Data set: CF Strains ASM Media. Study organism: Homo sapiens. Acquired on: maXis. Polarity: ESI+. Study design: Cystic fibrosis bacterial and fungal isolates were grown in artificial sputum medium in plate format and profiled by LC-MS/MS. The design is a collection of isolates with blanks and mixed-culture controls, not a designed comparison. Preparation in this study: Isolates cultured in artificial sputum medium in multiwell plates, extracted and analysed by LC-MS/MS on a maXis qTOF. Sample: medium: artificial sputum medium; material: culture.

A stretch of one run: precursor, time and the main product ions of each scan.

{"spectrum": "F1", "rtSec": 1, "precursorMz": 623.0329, "mzs": [331.954,333.953,351.957,353.951,393.970,413.977,415.975,416.955,455.987,457.979,475.993,477.989,478.987,540.007,541.007,558.016,559.016,623.033], "intensities": [11,9,16,9,15,11,12,10,23,7,19,34,7,88,12,27,15,100]}

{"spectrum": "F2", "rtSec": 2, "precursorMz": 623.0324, "mzs": [287.948,331.953,351.960,353.956,373.966,393.973,395.968,413.976,415.972,455.988,456.995,475.995,477.990,494.007,540.007,541.005,558.016,623.032], "intensities": [8,9,12,8,7,25,7,23,16,23,8,13,51,9,90,13,27,100]}

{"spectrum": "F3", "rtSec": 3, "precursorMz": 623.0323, "mzs": [125.991,254.932,289.943,331.958,351.959,353.957,373.965,391.980,393.972,413.976,415.976,455.984,475.993,477.991,540.007,541.013,558.016,623.032], "intensities": [7,7,10,9,8,11,13,9,32,9,18,18,21,43,100,18,38,83]}

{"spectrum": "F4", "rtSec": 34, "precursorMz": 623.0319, "mzs": [204.974,289.945,329.955,331.956,353.957,393.971,413.975,415.971,455.984,456.989,457.981,475.992,477.987,540.005,541.009,558.014,559.014,623.034], "intensities": [7,6,10,8,7,9,9,14,20,6,11,18,37,88,8,26,10,100]}

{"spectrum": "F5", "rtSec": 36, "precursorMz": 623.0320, "mzs": [168.000,288.938,331.955,333.953,351.957,353.960,391.977,393.969,413.976,415.972,455.984,475.995,477.989,540.008,541.009,542.016,558.019,623.033], "intensities": [7,7,7,8,12,10,7,21,16,12,20,14,27,100,8,6,25,77]}

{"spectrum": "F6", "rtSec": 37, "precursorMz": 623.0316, "mzs": [267.944,287.953,289.941,331.953,351.961,393.974,395.969,413.978,415.973,455.987,457.981,475.996,477.990,540.007,541.009,558.018,559.014,623.032], "intensities": [6,12,7,11,10,18,7,12,9,23,8,16,32,84,18,29,9,100]}

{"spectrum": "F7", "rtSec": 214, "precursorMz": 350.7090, "mzs": [87.025,114.037,118.923,123.122,140.158,143.093,159.063,160.044,161.046,162.041,164.091,175.953,191.080,193.085,202.108,235.087,300.190,331.239], "intensities": [5,20,4,8,5,12,4,100,7,9,4,6,13,4,7,7,4,4]}

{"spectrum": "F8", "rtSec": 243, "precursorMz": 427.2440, "mzs": [123.115,133.064,145.061,159.043,160.095,162.056,171.083,176.070,177.059,190.087,197.093,205.120,215.104,232.133,233.113,233.135,234.127,268.154], "intensities": [18,23,24,23,23,22,27,31,23,20,26,26,47,100,27,45,23,25]}

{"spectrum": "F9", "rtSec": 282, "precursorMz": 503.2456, "mzs": [52.953,85.028,98.060,115.038,211.129,218.936,229.064,233.073,245.075,264.070,305.114,315.106,315.193,316.112,333.117,357.185,445.218,503.247], "intensities": [9,18,10,10,39,9,9,9,10,9,9,100,9,23,24,9,9,61]}

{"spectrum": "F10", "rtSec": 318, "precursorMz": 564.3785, "mzs": [198.030,202.107,228.168,230.936,259.990,311.179,344.845,345.100,346.198,364.931,382.068,398.844,410.955,442.161,452.187,501.269,562.031,564.377], "intensities": [24,34,34,24,24,25,23,24,23,23,29,24,32,30,30,27,25,100]}

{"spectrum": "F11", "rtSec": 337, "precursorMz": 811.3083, "mzs": [123.080,208.964,242.994,353.152,356.872,409.154,425.049,425.137,426.142,427.141,429.425,449.658,545.105,551.501,575.337,613.672,694.877,730.913], "intensities": [5,5,6,6,6,8,5,100,28,23,6,6,6,6,5,6,7,6]}

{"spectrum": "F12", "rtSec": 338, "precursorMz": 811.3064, "mzs": [80.950,205.096,225.993,234.167,257.091,326.947,385.214,409.166,410.179,425.135,426.143,427.132,428.692,463.000,613.041,659.037,715.958,722.948], "intensities": [17,9,13,7,11,10,10,13,9,100,14,10,10,10,8,8,9,8]}

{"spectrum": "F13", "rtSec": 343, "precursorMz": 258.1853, "mzs": [112.990,117.090,130.073,131.001,133.064,149.010,159.070,160.070,164.925,172.075,173.082,184.074,198.094,199.094,200.105,255.779,256.167,258.185], "intensities": [14,10,12,23,11,17,15,13,10,30,17,17,10,12,11,15,11,100]}

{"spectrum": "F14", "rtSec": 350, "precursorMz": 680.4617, "mzs": [211.946,226.812,277.120,350.807,398.177,514.840,517.157,519.809,531.009,541.010,555.195,562.870,585.091,619.338,627.040,633.153,677.444,680.461], "intensities": [15,13,16,14,15,14,15,14,15,18,14,13,15,15,18,14,17,100]}

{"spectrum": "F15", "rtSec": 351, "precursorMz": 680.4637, "mzs": [164.930,175.131,246.168,249.128,364.183,391.171,407.011,423.060,437.188,473.202,508.975,530.043,544.130,555.035,610.013,622.032,629.082,680.464], "intensities": [19,17,16,14,15,18,16,22,17,21,18,16,16,15,26,35,15,100]}

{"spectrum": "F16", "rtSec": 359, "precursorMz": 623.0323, "mzs": [125.991,289.944,291.947,292.923,331.953,353.956,393.971,413.978,415.974,455.986,457.979,475.994,477.990,540.008,541.005,558.015,559.017,623.030], "intensities": [10,9,9,10,13,12,29,15,11,12,8,21,28,82,15,25,9,100]}

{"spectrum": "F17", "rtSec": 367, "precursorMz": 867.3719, "mzs": [236.931,249.180,275.122,287.123,344.225,387.187,429.092,437.195,438.185,440.712,451.177,451.785,452.199,453.170,453.261,454.173,455.171,760.738], "intensities": [7,6,6,6,6,6,6,10,6,6,6,6,7,100,8,42,19,6]}

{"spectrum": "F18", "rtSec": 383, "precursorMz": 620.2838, "mzs": [125.992,227.954,269.942,331.950,351.961,363.284,393.971,411.982,413.974,415.977,455.984,457.981,475.990,476.988,477.987,540.006,541.012,558.016], "intensities": [9,10,11,16,8,9,13,15,17,8,26,16,16,9,30,100,12,23]}

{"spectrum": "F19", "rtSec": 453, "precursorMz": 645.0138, "mzs": [114.857,115.966,144.077,319.222,320.232,341.207,343.221,343.329,345.237,345.340,346.241,346.270,347.178,370.228,439.257,547.072,599.396,626.592], "intensities": [5,6,7,5,4,12,14,6,100,4,20,17,5,4,10,5,5,5]}

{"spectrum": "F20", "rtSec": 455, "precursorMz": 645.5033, "mzs": [106.051,259.176,261.743,264.264,293.208,314.343,323.256,341.206,343.219,345.237,346.242,347.262,348.253,355.217,415.225,419.205,454.273,584.451], "intensities": [8,6,6,7,7,7,13,9,12,100,28,10,8,7,7,7,7,7]}

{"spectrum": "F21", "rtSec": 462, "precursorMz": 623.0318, "mzs": [291.937,292.929,309.950,321.237,331.953,336.937,393.972,413.978,415.978,416.956,455.989,475.993,477.993,540.006,541.010,558.017,559.017,623.033], "intensities": [9,11,8,7,12,7,19,12,15,7,12,30,33,100,17,19,8,63]}

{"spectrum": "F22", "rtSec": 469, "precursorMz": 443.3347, "mzs": [97.099,137.131,156.948,211.023,283.260,284.266,300.258,340.323,341.181,341.318,355.254,356.240,360.874,400.245,411.176,440.411,441.333,443.335], "intensities": [10,10,9,11,27,26,9,10,11,18,10,9,10,8,9,8,8,100]}

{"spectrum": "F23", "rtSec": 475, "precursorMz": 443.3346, "mzs": [130.071,149.056,149.953,182.962,196.135,197.077,203.004,235.050,259.164,301.293,319.229,333.144,371.181,377.280,399.246,423.342,428.153,443.333], "intensities": [12,13,9,10,11,8,11,11,9,8,12,10,10,11,9,9,10,100]}

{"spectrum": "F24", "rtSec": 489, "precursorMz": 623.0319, "mzs": [168.002,204.973,290.926,291.940,331.953,351.960,352.945,393.969,413.977,415.970,455.989,457.989,476.001,477.989,540.009,541.005,558.015,623.032], "intensities": [16,17,11,10,16,13,14,26,12,21,20,10,26,42,88,14,30,100]}

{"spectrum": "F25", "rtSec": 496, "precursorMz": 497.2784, "mzs": [158.965,167.933,170.057,175.155,184.071,215.920,259.173,283.025,324.189,363.341,379.004,385.149,386.154,440.428,441.220,442.219,447.355,497.277], "intensities": [10,12,11,13,15,13,9,11,10,11,10,14,10,12,37,11,11,100]}

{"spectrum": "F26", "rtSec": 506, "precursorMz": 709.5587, "mzs": [195.103,207.907,215.024,223.094,349.268,350.263,351.256,353.266,354.273,355.286,360.863,376.282,379.281,379.392,380.285,381.290,413.207,415.242], "intensities": [6,6,5,5,5,5,5,100,23,6,6,10,100,5,22,6,5,5]}

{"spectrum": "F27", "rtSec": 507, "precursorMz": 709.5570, "mzs": [82.947,213.174,349.201,349.272,350.125,350.258,351.243,353.133,353.204,353.267,354.072,354.270,379.232,379.279,380.285,381.283,430.880,572.456], "intensities": [8,11,10,8,7,8,11,8,7,100,8,33,7,60,43,25,9,8]}

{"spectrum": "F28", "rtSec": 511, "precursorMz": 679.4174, "mzs": [136.108,184.075,185.078,237.178,264.306,265.072,268.130,320.138,325.212,353.268,379.286,425.254,495.251,536.496,538.492,551.325,607.390,679.418], "intensities": [14,22,14,15,14,13,16,15,34,23,24,20,18,14,15,37,24,100]}

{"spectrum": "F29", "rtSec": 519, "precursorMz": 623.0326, "mzs": [186.971,264.270,268.943,290.925,291.940,351.960,353.955,371.970,393.972,413.981,415.973,455.987,475.996,477.988,540.007,541.008,558.018,623.030], "intensities": [11,18,10,11,11,12,15,14,20,14,12,31,30,48,93,29,38,100]}

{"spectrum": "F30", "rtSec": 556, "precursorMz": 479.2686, "mzs": [91.050,142.070,168.983,169.086,189.007,203.179,225.876,251.149,258.252,281.175,287.123,311.091,354.270,364.383,391.674,419.323,477.357,479.268], "intensities": [15,14,14,13,14,13,11,13,16,12,14,13,15,15,11,15,13,100]}

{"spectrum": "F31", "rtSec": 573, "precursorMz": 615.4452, "mzs": [104.062,133.090,140.956,141.131,144.087,201.167,241.172,272.270,311.291,313.311,339.260,377.222,413.231,462.961,471.210,499.276,613.346,615.448], "intensities": [14,12,13,12,12,12,13,12,11,16,12,12,14,12,12,11,14,100]}

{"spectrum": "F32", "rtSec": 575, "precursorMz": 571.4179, "mzs": [89.059,117.094,119.086,124.079,131.086,249.218,278.252,312.332,401.220,491.000,496.388,531.345,543.388,550.095,568.391,569.304,569.592,571.418], "intensities": [11,9,10,10,10,11,9,9,9,9,9,10,11,10,9,9,12,100]}

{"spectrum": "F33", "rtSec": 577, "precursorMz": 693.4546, "mzs": [121.101,171.099,211.094,282.277,297.214,329.237,409.250,437.214,505.352,551.489,649.553,689.628,690.194,690.625,691.444,691.510,691.604,693.454], "intensities": [4,6,5,5,5,6,5,12,8,6,4,5,4,5,6,27,4,100]}

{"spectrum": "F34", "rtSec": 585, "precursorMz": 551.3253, "mzs": [82.066,98.985,107.099,111.044,125.021,133.069,165.089,184.883,218.037,250.255,252.853,264.144,264.268,266.248,278.280,282.271,290.219,551.325], "intensities": [10,8,8,8,9,9,8,9,8,8,9,8,24,8,12,11,8,100]}

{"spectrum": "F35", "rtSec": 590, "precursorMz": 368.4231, "mzs": [112.842,121.075,133.099,137.096,139.093,141.876,145.076,183.188,222.080,236.020,240.133,266.229,275.253,301.217,307.149,324.342,366.307,368.425], "intensities": [9,11,10,9,11,9,12,10,9,13,10,9,10,9,12,11,11,100]}

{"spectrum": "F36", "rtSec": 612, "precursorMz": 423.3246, "mzs": [85.107,86.096,111.102,114.053,118.053,138.091,146.983,149.022,172.082,231.077,253.081,341.233,351.235,365.154,377.267,391.269,407.296,423.327], "intensities": [11,22,12,10,9,9,10,13,10,9,9,9,9,11,9,9,15,100]}

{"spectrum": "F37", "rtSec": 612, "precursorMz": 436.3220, "mzs": [115.055,136.120,164.986,177.126,181.987,184.892,187.120,197.024,198.867,311.305,324.199,365.230,380.255,381.280,401.368,434.343,434.370,436.320], "intensities": [9,9,9,10,12,9,9,10,10,9,10,8,10,8,11,9,14,100]}

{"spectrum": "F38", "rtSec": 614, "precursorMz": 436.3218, "mzs": [122.083,135.113,147.119,149.020,157.148,179.968,193.220,215.984,222.196,228.998,296.112,303.263,319.222,320.328,321.136,381.264,434.470,436.324], "intensities": [9,9,10,9,10,12,11,10,10,12,14,11,10,12,9,9,10,100]}

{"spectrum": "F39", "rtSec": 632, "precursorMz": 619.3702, "mzs": [167.927,264.268,266.170,335.153,341.306,371.778,393.973,395.969,411.999,415.967,455.988,475.984,477.991,540.004,558.017,559.521,580.357,616.575], "intensities": [19,32,19,19,21,20,30,21,24,33,45,22,97,100,47,23,29,30]}

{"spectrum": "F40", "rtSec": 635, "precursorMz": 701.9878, "mzs": [70.888,115.074,157.123,158.126,175.133,177.115,184.072,186.126,198.867,203.126,261.173,264.183,273.207,397.224,444.424,467.750,698.937,699.550], "intensities": [15,14,27,12,14,14,100,14,13,18,18,12,12,13,12,12,13,14]}

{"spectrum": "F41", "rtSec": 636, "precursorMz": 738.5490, "mzs": [87.043,124.999,184.074,185.073,216.967,247.042,259.064,340.979,376.218,396.955,457.366,500.387,519.749,620.445,673.477,735.465,736.459,738.548], "intensities": [10,9,14,8,8,9,9,7,8,8,8,8,9,9,8,13,19,100]}

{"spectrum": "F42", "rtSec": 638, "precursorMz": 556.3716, "mzs": [107.961,134.086,176.108,177.112,186.900,233.145,255.235,264.276,287.193,303.296,315.284,317.129,347.225,389.249,433.288,440.101,475.356,486.319], "intensities": [97,70,69,68,73,69,72,66,66,81,72,85,74,73,76,70,100,73]}

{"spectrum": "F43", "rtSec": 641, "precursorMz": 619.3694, "mzs": [247.925,264.268,273.018,282.276,290.016,290.921,292.919,331.953,332.938,391.976,455.981,475.998,477.989,540.005,540.064,541.011,558.018,619.362], "intensities": [19,58,18,27,21,18,24,21,18,24,40,31,31,100,26,27,29,66]}

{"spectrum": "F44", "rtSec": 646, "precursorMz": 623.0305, "mzs": [125.991,246.923,264.269,270.975,311.947,331.950,335.218,353.959,393.961,413.972,455.987,475.993,477.986,540.006,558.023,619.373,620.373,623.031], "intensities": [12,11,22,15,13,13,12,11,17,11,14,13,24,74,18,13,12,100]}

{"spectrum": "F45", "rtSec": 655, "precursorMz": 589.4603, "mzs": [113.105,153.112,167.073,226.952,251.045,258.907,310.307,313.198,327.320,354.865,377.287,387.236,393.312,471.347,490.365,528.519,585.619,587.545], "intensities": [14,16,16,13,14,14,23,13,15,13,14,14,13,13,14,16,14,100]}

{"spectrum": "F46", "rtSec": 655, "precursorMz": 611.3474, "mzs": [87.046,149.131,184.134,211.205,261.048,263.200,264.197,313.180,314.181,315.181,352.267,469.106,497.270,530.573,553.390,554.394,555.387,609.339], "intensities": [11,10,10,10,10,31,10,100,20,10,12,10,11,10,56,26,11,27]}

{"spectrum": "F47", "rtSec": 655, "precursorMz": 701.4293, "mzs": [117.107,125.007,173.076,184.074,229.138,264.268,302.930,313.176,367.263,411.265,424.340,511.331,521.509,644.607,698.477,698.954,699.505,701.428], "intensities": [10,11,14,60,14,17,11,19,12,11,10,11,13,12,14,18,10,100]}

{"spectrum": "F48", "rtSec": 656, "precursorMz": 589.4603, "mzs": [80.074,147.077,199.133,206.894,247.195,310.226,310.317,331.148,339.300,344.797,414.379,545.380,545.466,569.510,586.385,587.545,587.608,587.674], "intensities": [12,12,15,12,14,18,14,14,13,14,15,18,11,13,13,100,21,12]}

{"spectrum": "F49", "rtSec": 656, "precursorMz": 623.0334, "mzs": [177.054,264.270,265.269,292.918,313.179,413.972,415.967,435.489,475.993,477.994,540.010,541.009,553.389,554.404,558.023,621.398,621.462,623.034], "intensities": [13,26,13,13,52,16,22,14,29,21,100,13,33,27,30,25,24,72]}

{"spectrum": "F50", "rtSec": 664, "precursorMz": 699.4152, "mzs": [87.043,127.035,180.069,184.076,210.120,252.098,264.270,282.291,341.196,355.056,409.763,449.320,460.996,533.357,589.298,645.377,675.437,699.418], "intensities": [18,8,10,12,12,9,19,11,10,10,10,9,13,9,9,11,10,100]}

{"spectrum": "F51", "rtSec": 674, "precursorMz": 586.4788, "mzs": [159.137,162.054,190.968,203.088,233.042,256.736,282.278,283.275,311.296,324.205,384.939,525.287,529.373,545.367,557.800,582.428,584.613,586.483], "intensities": [37,47,37,39,35,31,31,35,60,27,30,35,42,31,33,31,42,100]}

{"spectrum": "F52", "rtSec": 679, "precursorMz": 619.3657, "mzs": [184.886,204.974,227.126,284.263,332.070,336.359,360.768,388.239,411.341,475.986,477.988,540.001,540.075,558.014,571.471,572.726,616.505,619.368], "intensities": [19,18,16,16,20,17,17,18,19,16,45,53,20,20,17,16,35,100]}

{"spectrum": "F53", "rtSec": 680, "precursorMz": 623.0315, "mzs": [117.087,125.990,143.981,249.906,282.803,296.268,332.955,457.983,459.000,477.990,478.993,540.007,541.007,558.013,619.360,619.604,620.367,623.029], "intensities": [13,14,17,15,13,14,18,14,13,26,22,100,33,35,22,20,31,51]}

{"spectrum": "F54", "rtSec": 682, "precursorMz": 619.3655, "mzs": [207.996,290.936,314.268,372.042,394.981,413.975,416.404,416.967,451.015,455.983,457.978,477.992,481.308,491.307,540.003,558.013,558.065,619.364], "intensities": [19,21,18,18,22,36,17,18,18,33,28,25,20,20,48,52,18,100]}

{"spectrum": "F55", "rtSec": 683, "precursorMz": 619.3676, "mzs": [248.983,252.262,264.269,291.934,413.980,428.075,436.186,455.993,461.298,477.988,478.043,494.004,508.808,520.008,540.008,540.135,617.434,619.369], "intensities": [31,28,65,28,41,26,26,29,27,64,26,28,27,26,74,33,29,100]}

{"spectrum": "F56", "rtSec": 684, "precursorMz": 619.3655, "mzs": [141.914,149.980,264.267,290.004,290.938,374.990,393.975,416.016,455.996,457.981,475.992,477.988,502.391,540.010,558.016,573.357,616.304,619.370], "intensities": [23,27,24,28,43,22,33,24,48,38,29,26,23,100,91,56,25,88]}

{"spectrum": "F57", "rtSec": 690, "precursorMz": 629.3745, "mzs": [52.928,95.046,115.081,117.090,157.126,175.016,180.080,187.894,189.051,204.980,259.952,320.218,371.155,543.519,585.544,626.407,627.314,629.372], "intensities": [8,8,7,15,9,7,7,7,8,7,6,7,7,7,9,8,8,100]}

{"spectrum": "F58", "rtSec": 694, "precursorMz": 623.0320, "mzs": [235.034,291.935,311.300,334.939,373.963,393.972,413.982,415.965,455.980,463.038,475.998,477.986,496.043,540.004,541.005,558.020,620.372,623.036], "intensities": [21,28,38,23,34,30,45,30,28,22,42,48,26,89,29,28,35,100]}

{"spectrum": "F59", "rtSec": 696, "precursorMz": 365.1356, "mzs": [184.885,189.037,219.054,260.154,266.184,305.173,349.315,362.379,363.159,365.137], "intensities": [71,100,90,87,94,44,53,60,68,89]}

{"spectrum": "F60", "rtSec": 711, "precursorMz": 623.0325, "mzs": [174.978,254.978,351.952,354.197,413.966,415.972,437.286,455.984,477.987,540.007,540.092,541.011,558.020,581.136,619.360,619.407,620.363,623.028], "intensities": [19,17,17,20,22,30,19,26,42,93,18,28,39,19,27,17,20,100]}

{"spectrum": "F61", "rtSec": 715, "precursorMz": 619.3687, "mzs": [107.967,120.006,191.880,247.931,271.111,277.789,290.932,371.258,393.980,413.002,475.994,477.982,540.009,550.317,558.017,574.361,586.632,619.368], "intensities": [18,16,17,18,17,21,17,19,17,18,24,38,36,17,25,27,17,100]}

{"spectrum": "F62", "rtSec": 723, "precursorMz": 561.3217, "mzs": [139.072,144.084,183.071,216.914,256.988,264.237,289.130,299.304,399.243,457.276,460.986,485.250,515.320,516.322,558.461,559.385,559.517,561.324], "intensities": [10,12,26,11,10,14,11,11,12,11,11,11,14,19,11,58,23,100]}

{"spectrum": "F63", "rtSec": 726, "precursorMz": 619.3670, "mzs": [126.002,184.881,203.985,264.273,351.957,353.957,368.035,415.988,425.914,477.989,490.300,540.007,541.019,573.369,574.357,594.916,617.397,619.364], "intensities": [24,19,22,20,34,30,21,20,29,22,21,65,21,25,27,24,36,100]}

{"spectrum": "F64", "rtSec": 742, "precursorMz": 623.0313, "mzs": [107.973,108.085,282.276,311.133,312.006,337.376,371.192,394.018,476.001,495.996,540.005,540.056,541.024,558.027,619.369,620.361,621.345,623.036], "intensities": [27,28,31,30,30,28,28,30,41,40,79,30,43,42,44,50,28,100]}

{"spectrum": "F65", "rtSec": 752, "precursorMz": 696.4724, "mzs": [203.125,206.893,226.943,308.955,315.093,325.205,373.162,396.713,467.346,497.278,560.499,560.701,561.504,562.507,629.030,639.499,692.953,694.444], "intensities": [8,7,11,7,9,8,8,8,7,8,100,8,47,14,6,8,8,11]}

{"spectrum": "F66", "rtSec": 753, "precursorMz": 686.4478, "mzs": [116.864,174.046,242.845,249.142,267.160,368.366,395.099,399.767,408.760,413.217,449.193,560.502,561.502,562.418,566.562,611.450,646.990,684.427], "intensities": [15,14,11,11,10,13,10,11,11,14,11,100,36,11,12,11,14,14]}

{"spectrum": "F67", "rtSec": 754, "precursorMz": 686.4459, "mzs": [174.145,215.067,216.922,223.058,243.282,329.965,355.066,461.259,542.479,560.319,560.500,560.554,561.506,561.619,562.498,601.995,623.434,686.437], "intensities": [14,14,12,14,13,13,11,13,15,11,100,13,32,13,20,11,13,22]}

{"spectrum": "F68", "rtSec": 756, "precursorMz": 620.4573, "mzs": [80.949,94.125,184.970,230.935,315.817,331.952,395.965,415.965,477.992,540.002,541.022,558.020,560.499,561.496,573.364,574.363,618.307,618.593], "intensities": [23,22,25,21,20,19,25,30,23,100,22,48,69,53,31,19,27,20]}

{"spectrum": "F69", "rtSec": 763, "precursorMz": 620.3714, "mzs": [240.996,264.272,270.131,307.186,310.932,366.369,373.963,393.961,403.156,414.960,456.999,477.985,529.285,537.392,538.398,540.004,573.361,620.375], "intensities": [21,23,19,17,19,20,17,24,22,17,18,22,21,34,32,100,17,33]}

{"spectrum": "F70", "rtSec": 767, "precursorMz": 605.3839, "mzs": [277.063,293.323,311.305,325.274,326.239,380.201,449.257,482.418,537.394,537.469,538.400,538.469,539.401,544.288,602.514,603.325,603.412,603.544], "intensities": [17,16,13,13,13,12,20,16,100,18,27,13,13,12,12,20,60,15]}

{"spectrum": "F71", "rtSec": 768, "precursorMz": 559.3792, "mzs": [109.100,121.083,173.113,191.177,201.112,234.117,300.829,311.296,320.995,419.789,457.276,457.352,471.877,513.368,515.327,542.344,557.390,559.377], "intensities": [10,8,9,10,11,8,10,9,8,10,13,7,12,9,7,7,8,100]}

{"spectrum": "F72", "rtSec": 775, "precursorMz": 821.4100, "mzs": [115.072,117.083,127.135,156.137,157.137,158.091,158.153,159.096,160.131,162.100,171.103,283.265,460.320,592.382,685.433,686.435,686.543,687.436], "intensities": [9,13,10,22,10,13,10,10,9,9,15,10,10,11,100,65,9,23]}

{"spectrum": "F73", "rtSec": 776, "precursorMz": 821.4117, "mzs": [156.058,156.084,156.140,157.123,158.151,162.106,175.179,336.203,513.272,551.333,585.202,607.395,660.518,685.436,686.441,686.992,687.436,771.489], "intensities": [13,11,14,16,10,10,11,11,10,13,11,13,11,100,59,11,11,12]}

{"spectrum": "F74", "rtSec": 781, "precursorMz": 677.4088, "mzs": [213.008,251.268,408.901,419.240,439.202,440.203,495.265,496.269,551.328,551.425,552.330,607.390,607.475,608.392,663.454,664.452,665.465,677.408], "intensities": [3,3,3,3,13,8,79,21,100,4,32,96,3,29,74,21,3,9]}

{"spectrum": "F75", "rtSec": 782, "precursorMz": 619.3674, "mzs": [216.925,229.912,242.966,287.941,289.943,333.945,336.953,393.966,439.280,455.981,457.272,476.002,478.991,519.309,527.354,540.009,615.575,619.369], "intensities": [25,20,33,22,27,26,26,23,32,26,23,26,23,23,33,89,39,100]}

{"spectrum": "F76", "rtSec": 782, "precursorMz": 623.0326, "mzs": [112.052,125.997,282.069,331.954,393.966,415.973,451.008,455.992,476.002,477.990,537.465,540.009,541.008,558.016,619.360,620.419,621.383,623.031], "intensities": [24,34,21,35,40,24,24,29,34,38,21,100,23,46,23,21,37,85]}

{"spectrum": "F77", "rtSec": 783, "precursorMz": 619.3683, "mzs": [86.098,176.032,215.123,288.945,331.000,373.971,381.306,415.230,424.763,477.990,529.261,540.005,541.028,558.018,573.363,577.151,616.580,619.371], "intensities": [14,17,15,14,14,14,16,15,18,24,14,33,16,16,20,14,27,100]}
